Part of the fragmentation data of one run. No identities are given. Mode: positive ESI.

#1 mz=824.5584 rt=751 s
121.101   5.4
133.101   4.8
135.117   4.6
147.117   5.3
159.117   5.9
229.144   4.6
241.194   4.8
257.190   6.6
259.206   19.2
261.221   12.0
269.174   6.1
275.200   13.8
309.205   4.7
331.226   4.5
333.243   26.8
335.259   100.0
336.262   10.3
349.237   19.1
489.357   11.3
529.389   27.3
530.390   5.5
569.419   16.7
593.456   7.2
609.451   13.0
611.469   87.2
612.469   22.8
627.462   5.1
824.552   13.6

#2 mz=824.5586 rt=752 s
121.101   4.5
135.117   3.9
147.117   4.3
159.116   4.7
229.144   4.5
241.194   4.9
257.191   6.1
259.206   17.1
261.221   11.3
269.175   5.5
275.200   13.5
291.195   4.2
309.205   5.2
333.242   27.4
335.260   100.0
336.261   9.9
349.237   19.0
489.357   11.6
529.389   24.3
530.390   5.3
569.420   16.8
570.421   4.3
593.455   7.6
609.450   12.6
611.469   83.2
612.471   21.6
627.461   5.1
824.553   13.9

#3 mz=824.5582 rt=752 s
121.101   6.8
133.102   5.5
147.117   5.7
149.132   4.6
159.117   6.1
161.132   4.8
173.132   4.5
229.144   4.6
257.190   7.2
259.207   19.7
261.221   12.2
269.176   6.6
275.201   14.4
309.206   5.9
333.243   27.4
335.259   100.0
336.261   10.8
349.238   19.2
489.358   12.2
529.389   25.9
530.392   5.4
569.421   17.7
593.455   7.3
609.452   12.2
611.470   90.0
612.470   21.9
627.463   5.3
824.553   14.8

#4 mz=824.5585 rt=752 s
121.101   9.1
133.101   6.3
135.117   6.1
147.117   7.0
149.133   5.9
159.117   7.2
161.132   6.0
173.133   5.4
229.143   5.1
241.195   6.5
257.191   7.0
259.207   23.2
261.221   13.0
269.175   7.1
275.201   16.2
309.207   5.5
333.243   29.7
335.260   100.0
336.262   11.1
349.237   20.2
489.358   11.7
529.389   20.8
569.420   14.4
593.457   7.2
609.453   10.4
611.469   84.0
612.470   16.4
824.553   7.1

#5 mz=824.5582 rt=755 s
121.101   6.2
147.117   4.1
159.116   4.8
161.131   4.5
229.143   7.2
241.193   4.7
257.189   6.7
259.205   18.3
261.221   12.7
269.175   8.4
275.200   13.9
309.205   4.0
331.226   4.5
333.241   26.4
335.258   93.7
336.261   10.2
349.237   19.4
489.355   14.7
529.388   23.4
530.390   5.4
569.418   10.6
593.455   7.6
609.450   11.9
610.453   3.7
611.467   100.0
612.469   19.2
627.460   5.4
824.550   10.7

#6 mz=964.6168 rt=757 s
93.069   4.7
109.103   5.0
121.101   13.9
133.102   4.0
139.110   3.9
145.049   5.9
147.117   7.2
159.117   4.5
161.134   6.6
163.059   9.0
229.143   23.5
241.143   5.6
241.194   8.9
257.190   4.7
259.205   30.4
275.199   10.5
313.272   100.0
314.276   12.4
333.242   45.0
349.239   13.1
467.371   22.3
468.374   5.1
571.472   10.9
587.466   7.3
589.481   55.7
590.482   11.3
605.482   4.5
964.609   4.4

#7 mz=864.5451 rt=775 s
109.102   4.4
121.101   5.8
135.116   3.8
147.116   3.4
149.132   3.6
159.116   5.1
161.132   4.4
191.106   9.1
241.197   4.4
243.207   4.8
259.205   6.0
261.222   16.1
262.222   3.5
333.241   4.5
335.257   100.0
336.261   11.6
337.272   12.3
569.288   9.2
595.469   13.7
596.479   3.4
613.481   28.7
614.488   7.0
864.550   14.5

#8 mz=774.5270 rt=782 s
95.086   6.4
121.099   4.3
135.114   3.1
159.117   4.0
175.146   3.1
183.040   16.7
184.075   4.3
243.211   3.0
261.214   4.5
277.211   6.7
333.239   3.8
337.272   18.8
351.245   3.8
377.182   3.6
513.394   4.1
531.405   11.3
595.465   6.2
597.485   71.1
598.488   19.2
613.482   100.0
614.484   29.5

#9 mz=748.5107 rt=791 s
95.085   3.4
131.084   3.7
133.101   4.3
145.100   3.3
159.117   4.3
161.131   3.2
183.041   21.2
201.052   3.7
239.179   3.4
239.235   7.0
241.194   6.5
257.188   7.3
259.206   12.2
275.200   12.7
313.214   3.5
313.272   31.1
315.231   9.3
331.227   5.6
349.235   4.5
421.268   10.4
467.372   7.2
529.421   17.3
547.432   4.2
569.453   9.6
571.470   90.5
572.471   21.0
587.465   100.0
588.467   26.0

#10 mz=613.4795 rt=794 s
97.064   4.0
105.066   6.1
109.068   3.9
109.102   7.6
119.086   10.4
123.116   6.5
135.114   4.0
165.157   4.5
171.120   4.1
183.105   4.2
213.149   3.9
250.144   4.5
261.223   4.2
265.160   4.5
283.161   5.0
293.151   15.6
294.131   34.0
311.164   93.6
312.169   11.8
329.171   19.5
350.191   12.0
351.201   4.4
353.172   7.4
424.264   6.1
536.405   5.0
554.401   5.8
595.471   9.7
613.485   100.0

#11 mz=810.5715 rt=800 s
95.084   3.7
133.100   4.5
135.119   3.9
147.115   4.1
159.116   3.8
161.132   6.4
163.147   3.9
241.190   5.3
243.209   5.4
259.204   24.9
261.220   13.9
263.236   4.6
333.241   37.2
334.242   4.0
335.255   36.8
336.258   4.7
337.273   48.7
338.277   4.3
595.471   13.3
596.468   3.0
613.478   100.0
614.483   31.9

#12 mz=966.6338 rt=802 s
85.029   5.1
123.118   5.0
145.054   4.3
161.133   7.3
163.059   7.0
163.146   7.2
165.128   5.2
229.141   23.7
241.144   4.4
243.211   12.1
261.220   56.0
261.259   4.4
262.227   9.0
267.159   4.8
277.214   10.6
285.172   9.0
313.271   100.0
314.278   11.1
335.256   34.9
336.257   4.4
351.251   8.5
421.262   4.2
467.371   55.5
468.368   4.9
573.484   8.8
589.473   5.9
591.496   53.0
592.492   9.9

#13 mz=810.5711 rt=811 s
95.085   3.0
121.101   3.5
123.116   3.1
133.101   4.8
135.116   3.8
147.114   6.8
159.115   4.3
161.131   6.1
163.144   3.9
175.146   3.5
241.195   7.7
259.204   36.0
260.207   3.8
261.221   4.9
263.235   3.9
333.241   42.9
334.245   5.6
335.256   15.0
336.262   7.7
337.272   46.2
338.275   5.8
351.252   3.9
352.256   3.9
595.469   8.4
612.461   4.6
613.480   100.0
614.483   24.7
757.518   3.3

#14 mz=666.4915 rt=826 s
81.069   3.6
111.045   3.3
123.078   3.8
135.116   4.1
137.060   19.3
165.126   4.6
207.131   3.6
249.187   9.1
277.177   84.0
278.181   10.6
295.185   5.7
337.273   85.8
338.275   9.0
351.214   48.1
352.218   7.2
369.235   5.4
613.444   100.0
614.448   22.2
631.456   13.0
632.455   4.3

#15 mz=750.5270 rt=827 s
81.070   4.4
107.085   3.8
131.085   3.8
133.099   3.6
147.112   4.4
161.133   3.7
183.041   21.5
239.235   5.1
241.192   3.2
251.162   4.4
259.202   4.4
277.215   8.7
313.274   15.7
317.248   4.8
333.243   5.2
421.271   10.9
507.401   11.8
571.474   8.7
573.485   64.4
574.488   12.9
589.479   100.0
590.478   21.7

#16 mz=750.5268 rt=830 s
81.070   3.0
107.086   3.1
109.102   4.0
151.112   3.5
183.041   18.9
239.234   5.9
241.193   3.8
259.206   4.5
261.218   3.9
277.216   8.0
313.271   24.2
317.249   4.5
333.239   3.6
351.251   4.5
421.272   10.6
507.401   7.3
571.469   6.9
573.485   86.9
574.488   18.5
589.480   100.0
590.484   23.6

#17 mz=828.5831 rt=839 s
95.084   4.8
109.101   4.5
121.101   4.7
129.053   5.2
135.117   3.9
147.117   4.0
149.133   7.4
195.140   4.8
243.210   5.1
245.139   5.2
259.204   3.8
261.221   21.9
263.237   7.1
269.174   22.3
277.217   6.0
335.257   41.2
337.273   100.0
338.275   12.6
351.251   13.3
413.215   7.0
489.355   5.5
531.404   83.1
532.406   20.0
597.485   10.2
613.479   8.5
615.497   97.0
616.500   24.8
828.581   11.2

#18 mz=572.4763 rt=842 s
128.117   26.4
165.091   7.5
427.354   15.9
428.358   4.1
445.365   89.6
446.372   13.1
554.465   8.4
572.478   100.0

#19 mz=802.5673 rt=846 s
133.100   5.0
147.117   5.9
159.116   4.6
217.159   4.3
227.127   7.6
229.144   7.7
239.238   5.5
241.195   7.6
257.191   4.4
259.206   38.3
269.178   7.3
275.201   18.4
291.194   4.9
313.273   100.0
314.276   10.3
333.242   35.3
349.236   24.1
373.185   9.2
467.372   26.0
507.404   36.1
508.408   6.3
547.437   6.1
571.471   6.8
587.467   12.4
589.482   96.1
590.484   21.6
605.476   4.3
802.569   11.7

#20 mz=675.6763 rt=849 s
303.304   3.4
321.315   10.0
338.343   100.0
339.345   12.4

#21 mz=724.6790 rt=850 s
303.305   3.9
321.317   10.1
338.341   100.0
339.342   14.1
595.466   5.9

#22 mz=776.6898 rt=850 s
338.340   29.6
439.356   100.0
440.359   16.7
615.496   4.8

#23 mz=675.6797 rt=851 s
303.304   6.0
321.315   19.2
338.345   100.0
338.952   3.2
339.345   26.0

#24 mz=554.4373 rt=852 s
95.085   3.6
133.101   3.2
147.116   6.0
165.127   3.5
183.137   3.1
201.147   3.7
206.120   4.3
234.111   36.7
235.115   8.3
236.131   11.0
252.123   29.2
253.125   5.2
254.140   53.6
257.174   100.0
258.178   10.9
263.232   4.4
270.132   9.6
294.135   4.9
337.274   88.6
338.280   11.8
364.249   5.8
365.250   7.4
366.258   4.4
519.402   57.2
520.408   12.2
554.432   5.4

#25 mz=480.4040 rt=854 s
177.089   3.1
217.159   4.4
263.165   3.7
277.183   3.6
291.195   5.4
305.210   6.1
319.227   5.7
333.246   4.5
361.271   3.6
375.284   4.2
389.302   4.6
403.353   16.4
417.375   4.7
421.346   72.9
427.354   3.9
445.368   100.0
446.372   18.9
463.362   3.6

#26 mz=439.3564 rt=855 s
95.084   5.4
97.064   5.8
109.101   7.2
123.117   5.2
137.131   10.5
147.116   5.7
149.132   7.7
177.128   5.8
191.144   12.9
191.180   10.9
193.122   6.6
203.179   24.7
205.195   14.3
215.141   11.6
217.159   11.5
217.194   5.8
219.138   11.1
229.160   7.4
231.209   10.6
233.153   5.9
235.168   5.6
245.225   4.8
379.301   5.9
381.315   23.5
421.345   94.3
422.350   21.7
423.360   9.2
439.357   100.0

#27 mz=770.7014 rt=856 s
338.341   4.5
369.349   3.8
379.335   31.0
380.338   4.7
397.346   100.0
398.350   17.8
415.356   29.0
416.359   4.7
433.366   14.5

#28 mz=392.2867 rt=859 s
149.024   100.0
150.027   18.5
167.034   24.2
168.037   4.3

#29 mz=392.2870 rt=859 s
149.024   100.0
150.027   13.0
167.034   17.3
168.037   3.5

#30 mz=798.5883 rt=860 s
113.133   22.5
149.024   93.3
150.027   4.4
167.034   36.5
261.148   10.8
279.159   27.3
391.285   100.0
392.288   13.8

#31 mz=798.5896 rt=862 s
113.133   17.3
149.025   100.0
150.027   3.9
167.035   31.8
261.149   10.8
279.160   26.8
391.286   93.2
392.288   14.1

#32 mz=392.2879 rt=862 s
149.026   100.0
150.027   14.0
167.035   22.8
168.037   3.6

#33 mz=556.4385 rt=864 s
190.123   7.4
208.132   4.2
218.117   3.1
236.128   100.0
237.131   29.8
254.139   78.4
255.141   22.5
366.262   31.2
367.265   17.5

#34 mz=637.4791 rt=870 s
93.070   9.7
147.118   8.0
177.061   5.8
227.125   5.6
251.136   10.7
265.159   5.8
269.147   7.1
289.188   13.9
293.211   7.7
309.241   11.0
311.158   13.2
317.183   52.0
318.187   17.4
335.196   100.0
336.199   29.2
353.208   6.0
363.262   53.2
381.272   29.9
423.284   79.7
424.289   9.8
447.326   7.0
465.333   25.9
507.339   7.0
525.350   22.4
553.420   15.3
577.452   31.2
585.439   10.6
637.478   95.6

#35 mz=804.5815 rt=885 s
95.087   4.3
145.048   4.1
149.132   9.5
163.148   3.7
177.164   4.3
195.137   3.6
239.234   5.0
243.207   7.5
245.139   3.9
261.220   40.6
262.225   5.7
269.171   13.7
277.213   4.2
313.272   100.0
314.275   10.1
335.257   53.1
336.259   4.7
339.175   6.3
351.250   11.2
413.217   5.5
507.402   63.8
508.402   13.7
573.483   12.6
574.492   5.1
589.487   5.4
591.493   48.9
592.502   9.7
804.573   4.1

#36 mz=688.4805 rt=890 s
137.058   12.8
153.052   6.2
173.058   9.7
205.085   6.2
217.083   6.7
235.095   100.0
236.098   6.8
309.108   9.9
323.118   3.1
341.137   10.7
359.147   3.0
545.451   16.3
546.451   3.4

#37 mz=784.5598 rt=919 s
93.066   3.3
95.088   3.1
109.103   6.8
123.114   4.8
133.101   4.3
145.101   3.5
149.129   5.4
159.116   3.1
163.145   3.6
201.161   4.5
203.179   4.2
237.221   3.5
239.235   29.9
243.212   5.0
261.221   15.4
291.198   3.2
309.202   3.4
335.258   7.7
353.263   14.6
397.250   8.0
415.265   100.0
416.267   15.5
437.251   4.2
439.347   4.1
441.367   3.3

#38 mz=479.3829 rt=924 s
97.100   3.8
111.115   10.6
125.130   7.1
138.053   7.6
139.145   3.5
166.048   82.2
167.053   4.7
184.058   100.0
185.061   5.0
401.340   3.6
445.362   4.2
461.358   18.3
462.356   13.0

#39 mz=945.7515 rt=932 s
179.069   15.0
427.353   3.8
483.377   100.0
483.450   3.3
484.379   17.7

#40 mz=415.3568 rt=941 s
149.096   5.2
151.076   100.0
152.077   6.7
165.092   5.2
177.091   20.6
191.106   19.5
205.122   17.4
219.139   6.1
397.364   7.1
415.356   60.1

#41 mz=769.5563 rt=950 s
109.102   3.5
159.119   3.2
288.157   3.4
306.168   3.8
316.156   3.2
334.165   61.8
335.170   5.2
352.176   78.5
353.178   7.9
390.225   4.2
394.184   4.8
407.365   3.5
408.238   100.0
408.295   4.0
409.242   10.8
450.245   3.5
464.302   8.3
468.260   7.2
520.366   15.1
521.362   3.1
580.382   17.3
692.509   10.7
769.559   10.1

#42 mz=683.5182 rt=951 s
177.054   5.9
227.128   3.7
244.136   3.8
262.146   3.3
290.138   7.1
308.149   100.0
309.152   9.1
326.159   7.9
364.212   20.3
382.223   22.0
494.349   19.7
495.352   3.6
606.461   3.2

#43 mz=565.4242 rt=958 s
95.085   6.2
135.116   3.2
136.061   14.1
149.131   4.3
191.142   3.5
191.179   40.1
195.138   5.7
203.142   4.8
203.179   3.8
205.196   3.1
207.138   4.3
209.154   24.2
217.192   3.3
399.325   100.0
400.330   17.8

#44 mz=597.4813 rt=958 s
190.121   4.3
192.137   12.4
236.128   5.9
264.123   100.0
265.126   7.8
282.133   27.5
283.136   3.1
338.196   38.1

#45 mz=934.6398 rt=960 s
219.175   14.3
259.168   28.7
260.171   18.8
415.175   33.7
471.237   45.9
472.240   7.6
527.300   84.1
528.302   16.5
563.228   7.9
581.238   36.1
582.241   6.9
583.362   18.8
619.288   10.0
637.301   58.5
638.306   15.2
639.425   15.3
675.352   16.2
693.364   78.0
694.365   25.0
731.416   23.0
732.417   6.3
749.426   100.0
750.428   35.1
787.476   7.1
805.489   26.2
806.487   9.2
861.548   6.3
934.642   72.3

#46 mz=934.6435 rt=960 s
219.174   6.8
259.168   8.1
260.173   5.1
415.175   15.0
471.238   24.8
472.241   4.3
527.300   41.6
528.305   8.8
563.229   3.5
581.238   17.2
582.240   4.1
583.362   11.2
619.292   4.5
637.299   30.3
638.302   7.5
639.425   9.4
675.350   9.5
693.364   57.4
694.367   13.9
731.417   14.3
732.416   3.9
749.427   100.0
750.428   21.4
787.473   3.7
805.489   18.3
806.490   6.8
861.549   4.8
934.642   78.6

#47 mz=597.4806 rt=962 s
163.112   3.6
190.122   5.5
192.139   10.6
236.128   5.3
262.106   3.8
263.112   3.3
264.123   100.0
265.125   8.3
282.134   34.5
338.195   24.8
394.260   3.5

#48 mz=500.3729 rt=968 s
187.075   12.5
197.060   16.9
215.069   7.8
225.092   3.9
449.342   100.0
450.345   21.7

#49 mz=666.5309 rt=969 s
95.085   3.5
109.101   3.1
149.132   4.9
163.147   3.2
243.211   5.4
259.206   3.7
261.221   15.9
263.237   8.2
277.216   5.6
335.258   32.5
336.259   4.5
337.274   56.7
338.276   7.1
351.252   9.9
489.356   3.4
491.372   28.0
492.377   5.4
531.405   100.0
532.406   15.5
597.485   9.6
613.481   3.6
615.497   47.0
616.500   11.0

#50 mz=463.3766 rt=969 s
97.102   4.1
111.116   4.7
137.059   6.4
139.075   18.2
149.098   3.2
165.055   3.1
165.091   3.2
167.070   15.6
177.090   62.5
178.092   4.3
179.068   6.3
181.087   3.6
193.086   4.3
197.080   4.5
307.299   5.1
333.242   3.1
385.349   5.0
389.302   3.3
399.360   9.8
403.359   11.9
417.369   9.1
427.356   17.7
428.354   3.4
445.365   100.0
446.369   19.6
463.378   54.3

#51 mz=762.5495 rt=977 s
121.101   4.8
135.116   5.1
149.132   4.2
150.077   4.2
159.117   3.2
161.133   3.3
243.212   4.5
259.205   7.0
261.221   15.6
333.241   9.5
335.257   100.0
336.260   11.4
337.271   11.0
467.295   3.2
595.469   12.2
613.481   25.2
614.485   8.2
762.555   7.5

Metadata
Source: Euphorbia lagascae
Instrument: maXis
Preparation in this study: Frozen whole plants ground, extracted with ethyl acetate then acetonitrile under sonication, redissolved at 10 mg/ml in methanol/acetonitrile 3:7 with ammonium formate; qTOF maXis II, ESI positive, reverse phase C18.
Sample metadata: setting: botanical garden greenhouse; material: whole plant, pooled specimens; method: LC-MS/MS reverse phase C18, ESI positive, qTOF maXis II; extract: ethyl acetate then acetonitrile
Project: Metabolomic profiles of 43 Euphorbia species
Keywords: Euphorbia, LC-MS
Accession: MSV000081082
